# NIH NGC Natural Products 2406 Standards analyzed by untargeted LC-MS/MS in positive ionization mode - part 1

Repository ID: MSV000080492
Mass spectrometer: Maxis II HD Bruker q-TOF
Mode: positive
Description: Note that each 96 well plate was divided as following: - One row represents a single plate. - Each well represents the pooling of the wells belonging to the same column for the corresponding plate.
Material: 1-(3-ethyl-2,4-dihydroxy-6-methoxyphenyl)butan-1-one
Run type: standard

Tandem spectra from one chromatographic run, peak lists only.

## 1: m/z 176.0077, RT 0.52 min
productMz = [77.0003, 86.0018, 95.0072, 95.0732, 97.0011, 104.0134, 105.0109, 109.9851, 116.0047, 118.0020, 125.0103, 134.9384, 136.9832, 146.0041]
ab = [6.6, 24.5, 100.0, 5.2, 5.1, 23.5, 5.2, 5.1, 29.8, 7.4, 4.5, 3.7, 7.5, 11.1]

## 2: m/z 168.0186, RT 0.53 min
productMz = [87.0165, 90.9943, 99.0124, 100.0019, 100.9855, 101.9994, 102.9687, 102.9944, 108.0150, 109.0068, 110.0091, 117.0241, 119.0011, 139.9944]
ab = [20.5, 13.9, 12.0, 47.5, 22.8, 100.0, 12.7, 13.2, 89.9, 17.5, 12.8, 13.4, 14.0, 21.9]

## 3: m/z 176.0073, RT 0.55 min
productMz = [76.9954, 78.0807, 86.0013, 86.9935, 95.0077, 95.1226, 96.0081, 104.0129, 109.9898, 116.0061, 118.9701, 118.9938, 125.0104, 146.0102]
ab = [7.2, 6.8, 15.7, 7.7, 100.0, 9.6, 7.5, 30.1, 7.6, 16.6, 8.5, 10.9, 16.1, 9.0]

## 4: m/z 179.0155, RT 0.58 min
productMz = [101.0030, 140.0114, 140.9724, 142.9763, 159.0080]
ab = [100.0, 6.8, 4.5, 7.8, 16.3]

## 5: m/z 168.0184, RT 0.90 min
productMz = [79.0041, 87.0172, 88.0109, 91.9883, 99.9975, 100.9867, 101.0006, 101.9988, 102.9687, 105.0263, 108.0159, 109.0028, 110.0080, 129.0194]
ab = [13.7, 15.1, 16.4, 18.6, 20.0, 25.6, 35.3, 100.0, 15.5, 17.5, 11.1, 46.5, 31.1, 16.6]

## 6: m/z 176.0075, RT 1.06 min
productMz = [77.9842, 86.0054, 92.1053, 95.0073, 95.9975, 104.0170, 105.0167, 107.0326, 108.9936, 116.0060, 120.0039, 125.0124, 146.0093]
ab = [19.9, 8.7, 13.0, 100.0, 8.5, 56.8, 18.7, 9.2, 8.2, 11.6, 5.7, 56.3, 20.4]

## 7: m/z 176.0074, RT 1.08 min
productMz = [80.9798, 86.0038, 86.9824, 95.0106, 95.9985, 104.0146, 109.9900, 116.0059, 118.9487, 118.9885, 125.0085, 151.9512]
ab = [6.2, 25.2, 8.8, 100.0, 8.2, 43.0, 7.9, 5.4, 5.7, 6.2, 7.7, 6.8]

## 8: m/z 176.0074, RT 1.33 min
productMz = [74.9771, 86.0397, 95.0088, 101.9433, 102.9516, 104.0115, 104.1442, 105.0142, 108.9928, 116.0049, 125.0042, 146.0107]
ab = [10.1, 13.8, 100.0, 10.4, 4.4, 33.6, 5.6, 10.7, 9.7, 16.2, 7.2, 9.7]

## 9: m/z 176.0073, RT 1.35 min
productMz = [86.0045, 87.9913, 94.9886, 95.0095, 95.9981, 97.0021, 104.0142, 104.1005, 105.0191, 115.9227, 116.0067, 118.9486, 137.0034, 146.0042]
ab = [15.6, 6.8, 5.7, 100.0, 8.9, 7.3, 36.8, 6.5, 6.5, 7.0, 11.8, 6.4, 7.2, 7.0]

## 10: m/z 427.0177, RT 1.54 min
productMz = [148.9904, 167.0012, 185.0122, 203.0235, 210.9924, 217.0059, 221.0333, 229.0011, 230.0102, 247.0123, 270.9939, 289.0059, 307.0167, 349.0072]
ab = [12.1, 53.5, 44.3, 68.2, 48.7, 14.8, 53.5, 56.9, 13.4, 48.2, 28.3, 100.0, 66.4, 13.1]

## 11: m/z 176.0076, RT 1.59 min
productMz = [86.0023, 86.9951, 95.0089, 96.0022, 103.9843, 104.0142, 107.0019, 116.0065, 117.0002, 117.9846, 125.0116, 146.0103]
ab = [10.1, 32.5, 100.0, 36.6, 10.4, 32.2, 12.6, 10.8, 17.3, 11.7, 32.2, 8.7]

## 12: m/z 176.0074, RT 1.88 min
productMz = [76.9983, 86.0056, 95.0103, 96.0012, 97.0089, 97.0526, 103.9903, 104.0146, 115.0348, 116.0039, 116.9953, 146.0084, 158.0155]
ab = [18.1, 28.4, 100.0, 8.7, 11.3, 12.6, 12.1, 27.5, 3.4, 35.4, 16.6, 9.3, 4.3]

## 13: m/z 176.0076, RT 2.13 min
productMz = [76.9996, 77.9876, 86.0040, 86.9952, 95.0108, 96.0003, 104.0143, 106.9964, 110.0139, 116.0061, 125.0128, 146.0090, 146.0284, 152.1056]
ab = [4.2, 4.8, 12.4, 4.5, 100.0, 5.6, 54.0, 6.7, 5.7, 19.1, 11.8, 17.1, 8.8, 11.6]

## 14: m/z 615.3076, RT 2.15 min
productMz = [129.0580, 153.0199, 171.0652, 189.0748, 237.0804, 239.1001, 265.0974, 281.0810, 303.0472, 315.0977, 319.1507, 347.1235, 403.1386, 419.1957]
ab = [51.0, 21.4, 28.0, 39.1, 11.4, 12.2, 12.2, 15.1, 11.2, 12.6, 100.0, 11.3, 19.0, 10.7]

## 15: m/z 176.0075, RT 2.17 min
productMz = [77.0003, 77.9900, 79.0200, 86.0027, 86.9897, 95.0092, 95.0943, 95.9962, 104.0146, 105.0146, 106.9999, 116.0067, 118.9915, 125.0096]
ab = [7.2, 10.2, 5.1, 45.7, 15.6, 100.0, 4.8, 19.0, 59.9, 14.3, 7.4, 56.2, 8.0, 17.4]

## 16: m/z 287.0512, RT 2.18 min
productMz = [78.0486, 135.0444, 163.0421, 184.0165, 194.0259, 204.0115, 216.0375, 219.0349, 231.0628, 244.0332, 245.0414, 247.0155, 248.0279, 272.0276]
ab = [15.5, 45.2, 26.5, 19.0, 48.6, 25.6, 27.6, 100.0, 19.2, 24.7, 67.8, 17.5, 19.6, 23.2]

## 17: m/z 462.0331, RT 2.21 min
productMz = [88.9383, 134.9801, 152.9912, 171.0016, 202.0200, 220.0318, 229.0409, 238.0410, 280.0338, 298.0443, 324.0247, 342.0326, 343.0414, 384.0268]
ab = [21.2, 94.5, 100.0, 60.3, 53.6, 53.4, 18.6, 79.3, 36.1, 62.8, 47.3, 89.0, 18.7, 22.7]

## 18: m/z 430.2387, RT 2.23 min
productMz = [81.0702, 84.0808, 95.0779, 99.0453, 102.0897, 115.0398, 121.1033, 123.1173, 159.0720, 175.0903, 216.1247, 217.1316, 242.1423, 353.1187]
ab = [14.4, 10.0, 4.3, 13.6, 5.4, 7.8, 4.0, 10.0, 7.4, 3.9, 100.0, 5.2, 4.4, 4.2]

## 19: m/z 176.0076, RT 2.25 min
productMz = [85.8971, 86.0040, 86.9953, 95.0105, 96.0154, 97.0001, 104.0158, 106.9998, 116.0064, 117.0022, 119.0021, 125.0102, 146.0076]
ab = [10.2, 71.7, 25.2, 100.0, 21.0, 14.3, 45.4, 11.8, 56.9, 23.2, 9.8, 33.6, 17.7]

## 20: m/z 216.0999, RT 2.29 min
productMz = [77.0009, 86.0046, 95.0103, 96.0087, 97.0043, 104.0143, 110.0586, 116.0042, 117.0028, 118.0019, 125.0125, 126.0068, 146.0053, 216.1017]
ab = [13.0, 16.8, 100.0, 14.1, 12.4, 59.7, 9.0, 39.8, 21.2, 9.0, 27.0, 17.9, 12.1, 44.8]

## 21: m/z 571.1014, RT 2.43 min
productMz = [115.0416, 124.1226, 153.0201, 177.0598, 205.0501, 207.0294, 209.0413, 221.0229, 249.0481, 267.0476, 280.1973, 287.0532, 303.0497, 388.1790]
ab = [20.6, 10.9, 100.0, 10.2, 14.7, 10.6, 9.1, 13.7, 9.9, 24.2, 11.1, 10.3, 11.4, 14.0]

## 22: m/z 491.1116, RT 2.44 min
productMz = [99.0441, 111.0464, 129.0564, 137.0226, 153.0195, 171.0314, 187.0612, 189.0709, 231.1853, 280.1935, 287.0544, 288.0576, 303.0512, 353.2276]
ab = [4.8, 6.4, 14.0, 10.0, 20.6, 11.0, 20.1, 5.7, 4.3, 8.3, 100.0, 16.7, 26.3, 5.9]

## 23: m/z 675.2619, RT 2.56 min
productMz = [227.0999, 233.0415, 243.0914, 245.1071, 251.0611, 269.0694, 271.0836, 287.0808, 288.0849, 289.0937, 445.1559, 463.1646, 464.1723, 465.1674]
ab = [3.6, 5.0, 13.2, 5.1, 15.2, 52.0, 4.5, 52.0, 6.2, 4.5, 6.4, 100.0, 14.3, 9.7]

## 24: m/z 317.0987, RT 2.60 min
productMz = [84.9622, 162.0352, 201.0595, 218.0201, 219.0268, 229.0502, 230.0564, 233.0397, 236.0228, 251.8343, 258.0527, 259.0551, 273.0758, 317.1024]
ab = [6.5, 5.3, 6.7, 12.9, 12.4, 5.7, 10.5, 8.9, 8.0, 4.7, 100.0, 14.2, 30.6, 35.2]

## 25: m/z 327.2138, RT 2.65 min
productMz = [81.0698, 91.0543, 97.0617, 105.0712, 107.0825, 109.0654, 109.1000, 111.0790, 119.0854, 213.1630, 249.1855, 259.1699, 291.1906, 309.2007]
ab = [23.3, 37.6, 18.6, 23.7, 28.4, 100.0, 20.8, 17.0, 20.1, 19.9, 20.3, 17.9, 20.0, 24.5]

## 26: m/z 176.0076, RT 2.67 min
productMz = [86.0011, 86.9943, 95.0089, 95.0539, 95.1083, 96.0034, 104.0134, 105.0086, 109.9868, 116.0049, 117.0085, 118.9891, 125.0096, 146.0095]
ab = [38.5, 8.5, 100.0, 8.9, 10.2, 35.3, 46.5, 10.4, 12.1, 75.4, 11.0, 8.4, 12.4, 12.0]

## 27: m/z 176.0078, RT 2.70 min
productMz = [76.9991, 77.9899, 86.9921, 95.0096, 96.0063, 100.9854, 104.0150, 106.9789, 107.0007, 108.8879, 109.9902, 116.0056, 125.0029, 146.0095]
ab = [5.8, 6.4, 14.8, 100.0, 10.2, 7.1, 67.4, 8.1, 5.0, 5.9, 7.2, 19.7, 6.0, 6.5]

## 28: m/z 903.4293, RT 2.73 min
productMz = [79.0218, 80.0245, 135.1185, 163.1484, 187.1493, 189.1647, 203.1747, 413.3090, 423.3250, 424.3405, 441.3400, 451.3243, 452.3278, 469.3328]
ab = [100.0, 4.4, 4.7, 4.3, 4.5, 6.0, 6.2, 4.1, 17.2, 4.1, 9.6, 13.7, 5.0, 23.1]

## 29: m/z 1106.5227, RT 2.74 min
productMz = [85.0294, 97.0297, 111.0442, 115.0406, 129.0558, 147.0649, 225.0785, 243.0881, 261.0988, 279.1098, 439.3209, 457.3313, 458.3314, 567.3679]
ab = [22.6, 54.5, 24.0, 20.6, 21.6, 30.2, 23.5, 17.9, 22.8, 34.5, 17.7, 100.0, 20.1, 23.6]

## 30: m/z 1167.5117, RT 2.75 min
productMz = [79.0214, 85.0268, 97.0283, 111.0445, 115.0395, 129.0544, 187.1472, 189.1639, 203.1791, 225.0772, 261.0963, 279.1085, 457.3311, 458.3321]
ab = [56.8, 31.4, 82.3, 47.5, 19.6, 23.3, 18.2, 17.3, 22.1, 46.4, 19.2, 29.0, 100.0, 18.8]
